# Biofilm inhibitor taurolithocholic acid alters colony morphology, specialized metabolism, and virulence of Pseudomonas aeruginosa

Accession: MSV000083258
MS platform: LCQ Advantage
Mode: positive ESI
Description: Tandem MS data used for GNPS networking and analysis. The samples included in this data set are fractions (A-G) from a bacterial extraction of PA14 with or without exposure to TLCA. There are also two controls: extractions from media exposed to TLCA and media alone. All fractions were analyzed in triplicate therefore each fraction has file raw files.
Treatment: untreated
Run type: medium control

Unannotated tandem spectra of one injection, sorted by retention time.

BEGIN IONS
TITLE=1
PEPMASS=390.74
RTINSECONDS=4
111.94 5
112.76 6
149.02 100
166.68 45
250.69 14
260.33 41
278.05 34
278.78 31
END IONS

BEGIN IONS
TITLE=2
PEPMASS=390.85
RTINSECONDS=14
112.42 11
149.09 78
166.65 45
260.62 7
278.75 100
298.99 5
END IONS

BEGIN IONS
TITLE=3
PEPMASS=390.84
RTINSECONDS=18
111.51 8
112.71 6
147.97 2
148.90 100
166.67 19
259.40 7
260.35 14
278.64 31
372.87 4
373.54 5
END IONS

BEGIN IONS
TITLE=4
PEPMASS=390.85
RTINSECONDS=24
148.90 100
166.72 60
251.29 3
259.44 10
276.65 2
278.74 47
END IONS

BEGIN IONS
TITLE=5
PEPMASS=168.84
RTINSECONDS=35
106.89 47
108.84 5
122.54 9
149.60 25
150.81 100
END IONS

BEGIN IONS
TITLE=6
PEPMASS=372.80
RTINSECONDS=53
284.45 19
286.57 6
355.67 97
356.78 100
END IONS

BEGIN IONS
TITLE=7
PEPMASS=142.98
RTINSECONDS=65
42.47 13
78.81 21
85.04 22
96.71 88
99.60 31
100.72 11
123.18 38
124.69 100
END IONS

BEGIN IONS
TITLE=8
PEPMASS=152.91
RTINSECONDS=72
94.70 38
108.78 90
109.83 16
111.03 50
120.86 100
133.30 9
135.04 64
END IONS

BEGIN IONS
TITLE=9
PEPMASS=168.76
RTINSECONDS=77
58.78 5
95.07 5
98.64 10
106.82 32
122.92 19
133.07 45
139.80 20
150.22 17
150.90 100
END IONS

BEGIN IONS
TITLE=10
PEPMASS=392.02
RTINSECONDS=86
112.57 8
120.78 5
148.77 100
150.02 24
150.70 10
166.68 67
260.42 30
261.71 6
274.45 5
278.56 63
END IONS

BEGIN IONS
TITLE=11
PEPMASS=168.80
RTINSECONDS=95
90.65 4
106.94 2
108.93 12
110.87 11
125.89 10
132.98 9
150.73 100
END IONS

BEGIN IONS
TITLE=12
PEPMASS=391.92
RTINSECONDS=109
112.71 7
148.93 100
166.73 50
259.68 13
260.57 16
274.63 7
278.80 63
279.80 9
END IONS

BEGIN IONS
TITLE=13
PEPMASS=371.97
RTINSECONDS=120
128.77 18
146.52 8
239.55 4
240.71 5
258.61 12
266.98 3
284.78 3
354.82 91
355.68 100
END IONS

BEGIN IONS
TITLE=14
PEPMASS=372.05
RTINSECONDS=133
143.82 11
146.86 3
240.80 3
258.57 10
267.28 18
284.38 6
355.20 89
355.87 100
END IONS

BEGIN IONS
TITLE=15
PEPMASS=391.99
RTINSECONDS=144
112.78 3
148.99 100
166.74 45
259.59 3
260.49 13
278.76 56
279.79 4
END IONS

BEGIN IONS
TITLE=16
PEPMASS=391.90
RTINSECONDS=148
112.66 2
148.99 100
149.72 5
162.77 2
166.76 56
259.22 3
260.39 18
277.45 4
278.71 74
END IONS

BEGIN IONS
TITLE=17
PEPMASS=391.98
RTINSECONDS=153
112.50 4
148.98 100
150.05 3
166.77 43
167.73 3
260.46 20
278.76 62
279.73 3
END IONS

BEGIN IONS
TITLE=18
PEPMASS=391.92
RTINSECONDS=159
148.97 100
149.91 3
166.76 58
260.50 25
278.71 74
END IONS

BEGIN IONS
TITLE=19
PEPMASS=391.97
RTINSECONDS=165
112.56 7
149.02 100
150.01 4
166.73 54
259.79 4
260.53 14
278.73 70
279.76 7
END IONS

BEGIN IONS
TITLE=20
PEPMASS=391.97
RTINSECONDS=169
112.45 2
148.98 100
149.90 3
166.75 44
167.78 2
260.45 14
278.68 59
279.69 4
END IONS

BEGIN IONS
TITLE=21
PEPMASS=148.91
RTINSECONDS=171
87.69 6
100.90 5
102.67 8
115.17 10
116.67 100
129.70 39
130.82 52
131.87 14
134.18 36
135.54 6
END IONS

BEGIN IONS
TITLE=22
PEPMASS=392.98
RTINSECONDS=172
148.95 100
150.06 42
150.84 3
166.73 37
167.75 19
168.56 3
260.55 10
261.55 23
278.79 22
279.79 65
280.92 8
325.61 3
334.72 3
377.82 3
END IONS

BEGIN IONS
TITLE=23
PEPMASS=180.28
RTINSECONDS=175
105.52 12
119.73 41
122.75 5
124.48 14
129.70 18
132.65 10
135.00 33
138.89 55
147.59 23
149.34 77
162.67 100
END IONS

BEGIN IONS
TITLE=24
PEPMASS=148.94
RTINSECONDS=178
84.92 9
106.70 5
113.53 7
115.33 15
116.03 4
116.65 100
129.99 25
133.89 29
134.59 77
END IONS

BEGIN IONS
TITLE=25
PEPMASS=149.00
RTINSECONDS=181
72.88 7
87.95 8
101.78 13
104.79 8
115.72 4
116.66 100
120.40 2
129.45 11
130.05 13
131.01 14
134.47 24
135.98 14
149.04 4
END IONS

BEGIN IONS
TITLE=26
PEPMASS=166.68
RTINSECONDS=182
74.82 15
96.75 15
102.26 16
105.25 9
110.93 8
120.75 3
130.85 6
134.74 37
137.89 15
138.81 16
146.32 8
148.77 35
150.02 7
151.73 16
152.65 100
162.82 15
166.55 8
END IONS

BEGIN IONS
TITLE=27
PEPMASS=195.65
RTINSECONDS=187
88.97 3
105.06 3
136.99 4
148.76 5
150.90 9
160.46 2
162.73 20
163.66 100
176.95 14
177.98 17
180.79 31
181.55 45
184.36 4
192.35 5
195.46 4
END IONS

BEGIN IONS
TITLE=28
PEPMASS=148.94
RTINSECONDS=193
72.79 3
83.97 2
101.94 5
116.63 100
129.57 2
130.28 3
134.10 32
134.72 21
138.78 8
145.80 3
148.91 10
END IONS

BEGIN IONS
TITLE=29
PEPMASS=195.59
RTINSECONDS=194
129.07 2
132.77 7
134.73 3
138.46 3
149.01 4
161.77 8
162.82 46
163.65 100
174.25 3
178.69 5
180.62 30
181.48 41
192.43 19
195.86 12
END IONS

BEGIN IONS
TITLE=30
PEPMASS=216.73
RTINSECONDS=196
106.40 8
110.34 7
129.03 14
143.64 13
153.41 8
163.13 10
169.68 8
180.74 12
184.72 50
197.41 4
198.78 100
199.54 9
201.99 49
216.58 17
END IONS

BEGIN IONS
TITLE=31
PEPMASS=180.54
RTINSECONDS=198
80.69 19
98.79 22
105.06 24
105.81 5
122.90 25
124.80 4
133.54 28
135.57 19
136.73 6
144.79 3
148.40 16
149.35 21
152.65 14
162.81 100
165.48 20
180.89 17
END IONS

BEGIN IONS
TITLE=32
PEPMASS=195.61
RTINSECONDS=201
88.40 14
106.92 2
132.78 22
147.17 4
148.91 9
152.72 4
161.85 12
162.70 53
163.64 100
164.90 6
167.89 2
174.69 13
176.60 8
177.35 5
178.76 23
180.76 28
181.57 64
195.65 12
END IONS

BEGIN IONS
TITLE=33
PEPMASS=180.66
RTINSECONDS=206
102.61 10
104.76 48
105.67 4
106.77 8
122.93 11
133.88 24
134.62 10
148.78 31
149.61 27
150.81 16
151.95 8
160.85 24
162.71 100
163.78 5
165.72 9
166.60 12
END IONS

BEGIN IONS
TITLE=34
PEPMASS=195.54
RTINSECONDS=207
131.81 6
132.75 8
150.36 3
162.86 23
163.69 100
166.48 3
177.89 3
180.55 28
181.26 10
182.09 8
195.41 30
END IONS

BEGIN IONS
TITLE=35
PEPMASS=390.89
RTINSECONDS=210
112.68 5
148.30 2
149.02 100
166.78 47
259.68 2
260.52 13
278.75 64
347.86 4
363.61 3
END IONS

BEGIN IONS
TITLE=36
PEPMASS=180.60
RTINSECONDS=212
56.73 5
122.98 4
138.64 13
148.38 3
149.47 23
152.84 15
155.00 6
161.70 21
162.82 100
165.59 22
180.92 24
END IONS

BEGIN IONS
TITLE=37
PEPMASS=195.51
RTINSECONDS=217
88.82 5
118.88 8
132.80 7
161.68 3
162.93 100
163.75 24
176.91 12
178.02 5
180.19 27
181.41 11
189.29 4
END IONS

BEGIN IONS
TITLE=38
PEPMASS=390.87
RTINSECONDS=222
149.03 100
166.78 44
258.70 2
260.36 11
278.73 57
317.94 2
END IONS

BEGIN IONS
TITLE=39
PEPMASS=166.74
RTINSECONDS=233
56.72 6
86.71 7
104.98 22
108.93 15
120.16 17
130.73 5
133.16 15
134.66 28
148.86 100
151.12 16
152.73 72
154.21 19
END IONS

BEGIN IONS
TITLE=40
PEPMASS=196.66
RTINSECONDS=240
163.69 100
164.84 4
176.98 3
178.02 4
178.80 6
180.96 11
181.59 29
182.43 4
186.69 3
END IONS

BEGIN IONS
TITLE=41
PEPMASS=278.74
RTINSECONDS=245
148.93 100
166.79 15
189.72 5
204.63 85
214.84 26
222.72 6
232.91 25
243.11 14
244.72 12
250.68 8
252.21 6
260.92 5
264.52 94
278.41 15
END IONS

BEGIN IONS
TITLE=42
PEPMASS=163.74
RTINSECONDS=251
88.18 6
88.86 13
89.82 9
99.57 7
100.61 8
104.79 94
106.68 18
117.63 29
118.77 43
119.83 20
130.62 22
131.72 60
133.61 60
136.67 5
137.92 2
145.44 12
146.12 6
148.72 17
149.53 100
163.97 4
END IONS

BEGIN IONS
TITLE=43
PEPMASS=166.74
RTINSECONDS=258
74.65 15
92.79 21
94.74 12
104.86 40
106.86 19
119.94 53
131.00 41
133.28 15
134.69 100
145.55 12
148.72 57
150.36 13
151.31 9
152.63 94
END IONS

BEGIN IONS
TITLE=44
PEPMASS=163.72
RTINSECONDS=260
91.71 8
102.88 40
104.99 10
107.59 10
117.19 5
117.84 4
118.88 30
119.77 12
130.70 41
131.71 73
133.66 85
145.91 14
148.68 27
149.64 100
150.82 13
163.85 6
END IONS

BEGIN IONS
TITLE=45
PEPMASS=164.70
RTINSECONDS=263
102.51 7
104.95 34
106.62 6
117.66 18
119.86 5
120.70 8
130.54 11
131.68 89
132.84 47
133.66 78
135.66 3
136.68 5
145.20 4
147.70 2
149.81 100
150.63 40
164.64 3
END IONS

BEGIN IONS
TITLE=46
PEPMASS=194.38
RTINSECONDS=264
135.12 16
150.53 8
152.97 15
161.05 20
161.69 100
166.07 2
170.68 11
176.45 32
179.57 99
180.21 3
180.88 5
194.68 14
END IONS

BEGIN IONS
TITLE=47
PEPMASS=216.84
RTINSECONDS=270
109.08 35
110.83 19
117.81 39
129.45 18
146.88 8
170.81 7
180.67 6
186.96 4
195.33 7
197.35 35
198.61 100
199.42 53
202.62 7
END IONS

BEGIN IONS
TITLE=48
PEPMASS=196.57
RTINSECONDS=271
94.67 2
145.80 2
163.59 100
164.48 4
178.82 7
180.90 12
181.57 36
END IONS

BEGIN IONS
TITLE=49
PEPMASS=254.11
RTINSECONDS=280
85.04 3
184.80 2
194.02 75
195.01 100
196.03 10
209.10 3
211.91 18
220.14 8
221.68 4
225.81 2
235.91 4
236.95 87
237.99 12
240.51 3
252.52 10
254.04 22
END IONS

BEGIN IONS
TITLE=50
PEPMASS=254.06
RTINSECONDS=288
184.97 5
186.96 5
193.99 39
194.99 100
195.92 3
212.14 3
236.14 4
236.95 50
254.04 12
END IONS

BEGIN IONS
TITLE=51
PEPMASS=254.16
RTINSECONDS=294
90.91 2
108.91 10
193.96 94
194.98 96
195.98 23
208.90 11
211.85 5
212.91 2
220.08 10
222.43 3
226.17 5
236.98 100
238.02 16
239.84 4
240.51 4
254.16 25
END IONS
